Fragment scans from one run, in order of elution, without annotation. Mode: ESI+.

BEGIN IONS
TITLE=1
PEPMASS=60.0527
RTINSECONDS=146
54.0059 1
60.0527 100
END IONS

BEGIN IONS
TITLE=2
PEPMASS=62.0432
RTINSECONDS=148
53.0148 1
62.0432 100
END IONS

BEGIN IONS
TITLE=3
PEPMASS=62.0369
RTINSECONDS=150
62.0369 63
62.0433 100
END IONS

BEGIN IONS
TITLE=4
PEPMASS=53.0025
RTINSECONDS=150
50.0154 1
51.0233 1
53.0026 100
END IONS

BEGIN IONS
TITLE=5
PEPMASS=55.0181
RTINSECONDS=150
51.0233 4
53.0026 48
53.0389 100
55.0182 36
END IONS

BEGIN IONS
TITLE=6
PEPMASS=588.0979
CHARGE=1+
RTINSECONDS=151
100.1121 9
187.9760 9
215.9716 13
233.9817 100
246.2894 7
275.9923 36
287.9944 11
380.0406 11
422.0506 31
551.1514 8
END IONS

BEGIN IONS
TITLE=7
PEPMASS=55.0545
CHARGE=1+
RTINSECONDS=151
51.0232 1
53.0026 16
53.0389 35
55.0545 100
END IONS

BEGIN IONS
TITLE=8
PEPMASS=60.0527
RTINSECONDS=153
54.0059 1
60.0527 100
END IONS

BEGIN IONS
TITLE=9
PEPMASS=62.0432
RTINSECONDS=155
52.4945 1
62.0432 100
END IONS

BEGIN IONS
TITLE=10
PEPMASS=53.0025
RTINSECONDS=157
50.0155 1
51.0233 1
53.0025 100
END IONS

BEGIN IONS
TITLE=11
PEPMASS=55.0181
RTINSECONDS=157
51.0233 2
53.0025 41
53.0389 100
55.0181 35
END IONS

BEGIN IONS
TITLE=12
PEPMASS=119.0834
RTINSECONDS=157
55.0546 4
56.0579 11
72.0808 30
73.0283 3
73.0841 100
90.9475 2
91.0542 4
END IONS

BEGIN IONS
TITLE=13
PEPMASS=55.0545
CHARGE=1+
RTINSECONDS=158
51.0232 2
53.0026 16
53.0389 36
55.0546 100
END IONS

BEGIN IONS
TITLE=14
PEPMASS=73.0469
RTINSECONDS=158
53.0390 3
55.0546 100
56.0579 45
57.0576 3
58.0610 9
61.0108 2
62.9899 2
END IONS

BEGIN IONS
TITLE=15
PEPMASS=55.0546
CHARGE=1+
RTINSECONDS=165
53.0026 16
53.0390 39
55.0546 100
END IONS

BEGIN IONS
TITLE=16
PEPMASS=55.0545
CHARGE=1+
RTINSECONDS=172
51.0233 1
53.0025 15
53.0389 33
55.0546 100
END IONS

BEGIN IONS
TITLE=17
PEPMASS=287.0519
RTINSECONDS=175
97.0284 9
170.0337 14
182.0332 21
191.0389 100
200.0441 77
209.0494 7
212.0630 9
221.0676 8
246.0391 14
255.0436 17
END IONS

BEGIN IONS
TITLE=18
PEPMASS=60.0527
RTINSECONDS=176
60.0446 100
60.0527 64
60.0810 63
END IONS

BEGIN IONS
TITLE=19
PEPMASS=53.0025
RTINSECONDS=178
50.0155 1
51.0233 4
53.0025 100
END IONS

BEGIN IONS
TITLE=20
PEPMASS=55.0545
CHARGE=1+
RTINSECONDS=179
51.0232 1
53.0026 15
53.0389 37
55.0546 100
END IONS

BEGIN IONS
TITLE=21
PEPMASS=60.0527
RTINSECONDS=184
54.0059 1
60.0527 100
END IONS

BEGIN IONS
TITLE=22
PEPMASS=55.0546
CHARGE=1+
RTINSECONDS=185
51.0233 2
53.0025 18
53.0389 38
55.0545 100
END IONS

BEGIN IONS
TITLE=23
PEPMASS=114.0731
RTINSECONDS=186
68.0495 3
72.0808 5
72.9371 100
73.0467 5
86.0712 10
90.9476 61
91.0573 20
104.0818 3
108.9582 16
END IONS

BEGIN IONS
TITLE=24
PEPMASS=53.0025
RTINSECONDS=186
50.0154 1
51.0233 4
53.0026 100
END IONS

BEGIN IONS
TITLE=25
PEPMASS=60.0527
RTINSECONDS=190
52.0319 1
54.0059 1
57.0708 1
60.0527 100
END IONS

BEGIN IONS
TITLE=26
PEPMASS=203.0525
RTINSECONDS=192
55.9809 5
56.0637 4
62.0636 4
64.0855 4
92.0800 7
119.0859 6
128.9873 6
130.8795 6
156.9828 14
203.0530 100
END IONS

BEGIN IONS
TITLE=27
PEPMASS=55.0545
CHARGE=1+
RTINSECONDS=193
51.0235 2
53.0025 17
53.0389 38
55.0545 100
END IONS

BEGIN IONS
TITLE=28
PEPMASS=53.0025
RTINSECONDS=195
50.0155 1
51.0233 4
53.0026 100
END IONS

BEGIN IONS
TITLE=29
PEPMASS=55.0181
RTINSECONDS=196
51.0233 5
53.0026 46
53.0389 100
55.0182 16
END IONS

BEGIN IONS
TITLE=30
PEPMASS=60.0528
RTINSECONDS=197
54.0059 2
60.0528 100
END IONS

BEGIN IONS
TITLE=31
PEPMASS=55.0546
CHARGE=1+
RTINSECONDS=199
50.0743 1
51.0232 3
51.6506 1
53.0025 17
53.0389 39
55.0546 100
END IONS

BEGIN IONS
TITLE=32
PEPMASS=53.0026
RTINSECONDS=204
50.0155 1
51.0233 3
53.0026 100
END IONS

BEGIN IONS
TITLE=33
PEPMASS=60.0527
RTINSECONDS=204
54.0059 1
60.0527 100
END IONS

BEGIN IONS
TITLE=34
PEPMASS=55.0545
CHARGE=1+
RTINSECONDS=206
51.0233 2
53.0026 17
53.0389 37
55.0545 100
END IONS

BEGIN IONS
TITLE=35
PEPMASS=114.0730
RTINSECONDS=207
72.0808 5
72.9371 100
73.0468 6
86.0712 10
90.9476 58
91.0573 21
104.0817 3
108.9582 15
END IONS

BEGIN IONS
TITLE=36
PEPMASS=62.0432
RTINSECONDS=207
59.5213 2
60.3659 1
62.0432 100
END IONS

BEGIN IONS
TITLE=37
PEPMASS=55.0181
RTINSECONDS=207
51.0233 3
53.0026 48
53.0389 100
55.0182 18
END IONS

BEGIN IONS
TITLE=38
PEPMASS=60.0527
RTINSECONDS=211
54.0058 1
60.0527 100
END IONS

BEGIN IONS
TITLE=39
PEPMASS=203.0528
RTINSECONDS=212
59.0674 6
72.9373 17
73.9504 5
90.9477 22
130.9791 10
156.9580 9
174.9687 24
175.0744 11
185.0592 7
203.0525 100
END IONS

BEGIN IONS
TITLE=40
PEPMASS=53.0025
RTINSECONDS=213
50.0154 1
51.0233 3
53.0025 100
END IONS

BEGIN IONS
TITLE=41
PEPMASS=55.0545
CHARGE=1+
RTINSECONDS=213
51.0233 2
53.0025 16
53.0389 36
55.0546 100
END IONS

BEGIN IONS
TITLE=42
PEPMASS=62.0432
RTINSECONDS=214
62.0369 67
62.0432 100
END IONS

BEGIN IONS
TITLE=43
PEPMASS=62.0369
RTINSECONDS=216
59.5215 4
62.0369 100
END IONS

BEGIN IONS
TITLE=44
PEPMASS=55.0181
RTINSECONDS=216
51.0233 4
53.0025 41
53.0389 100
55.0183 15
END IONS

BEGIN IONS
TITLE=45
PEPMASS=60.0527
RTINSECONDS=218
54.0058 1
60.0527 100
END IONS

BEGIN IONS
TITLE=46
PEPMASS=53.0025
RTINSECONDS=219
50.0155 1
51.0233 4
53.0026 100
END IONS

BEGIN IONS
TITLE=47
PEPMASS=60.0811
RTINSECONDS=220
56.9316 1
60.0810 100
END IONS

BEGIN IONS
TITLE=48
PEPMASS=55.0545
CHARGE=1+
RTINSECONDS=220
51.0233 2
53.0025 16
53.0389 37
55.0546 100
END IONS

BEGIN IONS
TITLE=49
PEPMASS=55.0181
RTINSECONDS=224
51.0232 5
53.0026 44
53.0389 100
55.0182 18
END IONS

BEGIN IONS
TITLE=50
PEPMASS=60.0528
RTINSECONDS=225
54.0060 1
57.8929 1
60.0528 100
END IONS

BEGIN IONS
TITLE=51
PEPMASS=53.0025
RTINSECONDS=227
50.0155 1
51.0233 3
53.0026 100
END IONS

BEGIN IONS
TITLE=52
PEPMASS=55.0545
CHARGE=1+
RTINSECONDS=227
51.0233 2
53.0026 18
53.0390 42
55.0546 100
END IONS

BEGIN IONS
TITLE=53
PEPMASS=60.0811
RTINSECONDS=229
59.9305 1
60.0447 80
60.0528 100
60.0810 65
END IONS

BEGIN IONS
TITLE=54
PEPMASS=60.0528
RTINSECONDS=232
59.9306 1
60.0447 74
60.0528 100
60.0810 71
END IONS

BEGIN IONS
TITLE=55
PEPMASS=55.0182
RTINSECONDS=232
51.0232 4
53.0025 41
53.0389 100
55.0182 14
END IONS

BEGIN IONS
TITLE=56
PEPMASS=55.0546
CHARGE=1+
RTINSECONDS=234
51.0232 2
51.9020 1
53.0026 16
53.0390 36
55.0546 100
END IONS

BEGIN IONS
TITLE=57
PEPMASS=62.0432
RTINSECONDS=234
59.1818 1
59.5213 2
62.0433 100
END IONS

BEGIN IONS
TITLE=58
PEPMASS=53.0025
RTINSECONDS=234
50.0155 1
51.0233 3
53.0026 100
END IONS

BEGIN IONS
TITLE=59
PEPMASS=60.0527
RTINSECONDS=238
54.0058 1
60.0527 100
END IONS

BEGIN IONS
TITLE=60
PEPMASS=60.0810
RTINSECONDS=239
59.9906 1
60.0446 77
60.0527 100
60.0810 63
END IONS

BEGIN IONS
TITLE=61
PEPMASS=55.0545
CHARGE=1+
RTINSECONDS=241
51.0234 1
53.0025 16
53.0389 38
55.0545 100
END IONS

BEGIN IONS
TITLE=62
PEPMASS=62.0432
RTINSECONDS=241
59.5213 3
62.0432 100
END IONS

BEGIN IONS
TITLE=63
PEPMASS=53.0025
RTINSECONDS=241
50.0154 1
51.0233 3
53.0025 100
END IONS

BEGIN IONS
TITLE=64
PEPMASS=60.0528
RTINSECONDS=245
54.0059 2
60.0527 100
END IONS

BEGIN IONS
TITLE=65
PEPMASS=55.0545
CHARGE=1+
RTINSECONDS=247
51.0233 2
53.0026 15
53.0389 34
55.0545 100
END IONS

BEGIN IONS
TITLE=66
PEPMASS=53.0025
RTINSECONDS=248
50.0156 1
51.0233 3
53.0025 100
END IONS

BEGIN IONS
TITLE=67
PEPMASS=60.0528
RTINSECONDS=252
51.9180 1
57.9198 1
60.0527 100
END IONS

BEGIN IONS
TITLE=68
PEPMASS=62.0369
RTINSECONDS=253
52.7253 2
59.5215 4
60.1729 2
62.0369 100
END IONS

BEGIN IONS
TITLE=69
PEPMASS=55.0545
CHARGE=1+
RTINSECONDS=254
51.0233 1
53.0025 16
53.0389 36
55.0546 100
END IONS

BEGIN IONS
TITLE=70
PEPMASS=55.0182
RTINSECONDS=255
51.0233 3
53.0025 50
53.0389 100
55.0182 18
END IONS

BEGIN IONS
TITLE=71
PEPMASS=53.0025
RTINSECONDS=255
50.0155 1
51.0233 3
53.0025 100
END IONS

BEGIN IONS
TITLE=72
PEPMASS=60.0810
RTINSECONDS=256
54.0059 2
60.0810 100
END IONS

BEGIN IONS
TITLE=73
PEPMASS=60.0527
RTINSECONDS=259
59.9306 1
60.0446 69
60.0528 100
60.0810 62
END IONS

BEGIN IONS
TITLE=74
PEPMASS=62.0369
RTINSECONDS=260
54.9709 2
59.5214 3
62.0369 100
END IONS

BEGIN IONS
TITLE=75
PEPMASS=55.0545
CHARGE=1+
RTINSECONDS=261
51.0233 2
53.0025 17
53.0389 33
55.0545 100
END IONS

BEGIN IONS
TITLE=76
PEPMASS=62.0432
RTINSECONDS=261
59.5047 1
59.5213 3
62.0432 100
END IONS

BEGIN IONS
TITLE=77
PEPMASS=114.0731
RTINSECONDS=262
70.0288 4
71.0321 6
72.0808 5
72.9371 100
73.0468 6
86.0711 11
90.9476 57
91.0573 23
97.0113 5
108.9582 14
END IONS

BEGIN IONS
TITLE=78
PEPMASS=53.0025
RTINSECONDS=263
50.0154 1
51.0233 3
53.0025 100
END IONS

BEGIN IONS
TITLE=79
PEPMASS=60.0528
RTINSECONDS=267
59.9304 1
60.0447 68
60.0527 100
60.0810 62
END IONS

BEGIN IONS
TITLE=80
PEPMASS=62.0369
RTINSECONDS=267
59.5212 4
62.0369 100
END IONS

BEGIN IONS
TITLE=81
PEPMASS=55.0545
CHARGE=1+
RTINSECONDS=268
51.0233 2
53.0025 15
53.0389 37
55.0545 100
END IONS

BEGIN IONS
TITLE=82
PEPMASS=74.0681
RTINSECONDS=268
54.0423 3
55.9347 4
56.0579 100
57.0337 4
57.0451 3
62.0104 2
63.9894 2
74.0681 24
END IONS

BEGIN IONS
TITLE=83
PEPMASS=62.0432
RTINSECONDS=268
59.0263 2
62.0432 100
END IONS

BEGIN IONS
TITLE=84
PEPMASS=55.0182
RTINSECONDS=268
51.0233 3
53.0026 52
53.0389 100
55.0182 17
END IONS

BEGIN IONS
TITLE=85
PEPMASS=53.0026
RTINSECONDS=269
50.0155 1
51.0233 2
53.0026 100
END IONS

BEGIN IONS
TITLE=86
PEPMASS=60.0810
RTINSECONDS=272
54.0059 1
60.0810 100
END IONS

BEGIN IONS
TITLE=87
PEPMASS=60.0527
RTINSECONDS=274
59.9306 1
60.0447 62
60.0528 100
60.0810 59
END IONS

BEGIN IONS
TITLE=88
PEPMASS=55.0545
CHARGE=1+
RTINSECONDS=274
51.0233 1
53.0025 14
53.0389 38
55.0545 100
END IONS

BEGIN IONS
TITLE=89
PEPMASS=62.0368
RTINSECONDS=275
62.0369 64
62.0432 100
END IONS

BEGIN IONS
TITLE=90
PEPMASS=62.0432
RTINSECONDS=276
59.5611 1
62.0432 100
END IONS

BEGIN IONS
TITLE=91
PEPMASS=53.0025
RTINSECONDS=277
50.0154 1
51.0233 3
53.0026 100
END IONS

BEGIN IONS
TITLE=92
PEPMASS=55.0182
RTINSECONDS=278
51.0234 4
53.0026 40
53.0390 100
55.0182 16
END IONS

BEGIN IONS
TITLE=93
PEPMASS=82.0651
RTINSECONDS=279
53.0390 23
54.0423 100
56.9650 12
58.9982 24
71.0292 31
77.0085 21
80.0343 11
80.0576 37
82.0652 20
END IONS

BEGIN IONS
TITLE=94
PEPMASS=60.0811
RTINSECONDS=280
54.0060 1
60.0810 100
END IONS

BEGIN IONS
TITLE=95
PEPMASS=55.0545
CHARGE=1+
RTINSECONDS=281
51.0232 1
53.0025 15
53.0138 2
53.0389 36
55.0545 100
END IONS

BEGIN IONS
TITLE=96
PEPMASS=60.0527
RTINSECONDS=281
54.0057 1
60.0528 100
END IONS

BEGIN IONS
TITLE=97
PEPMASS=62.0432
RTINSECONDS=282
58.7810 1
59.5212 2
62.0432 100
END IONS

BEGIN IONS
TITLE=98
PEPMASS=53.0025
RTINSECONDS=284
50.0155 1
51.0233 2
53.0026 100
END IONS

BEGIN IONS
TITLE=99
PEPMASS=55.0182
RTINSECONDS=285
51.0233 4
53.0025 43
53.0389 100
55.0181 15
END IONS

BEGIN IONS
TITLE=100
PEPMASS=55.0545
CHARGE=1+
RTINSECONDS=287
51.0233 1
53.0025 14
53.0389 36
55.0546 100
END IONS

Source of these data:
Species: Homo sapiens
Preparation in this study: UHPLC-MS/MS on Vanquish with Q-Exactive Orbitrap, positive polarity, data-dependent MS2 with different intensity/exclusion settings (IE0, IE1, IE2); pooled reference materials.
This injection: material: breast milk; method: LC-MS/MS positive, data-dependent MS2 setting IE1
Project: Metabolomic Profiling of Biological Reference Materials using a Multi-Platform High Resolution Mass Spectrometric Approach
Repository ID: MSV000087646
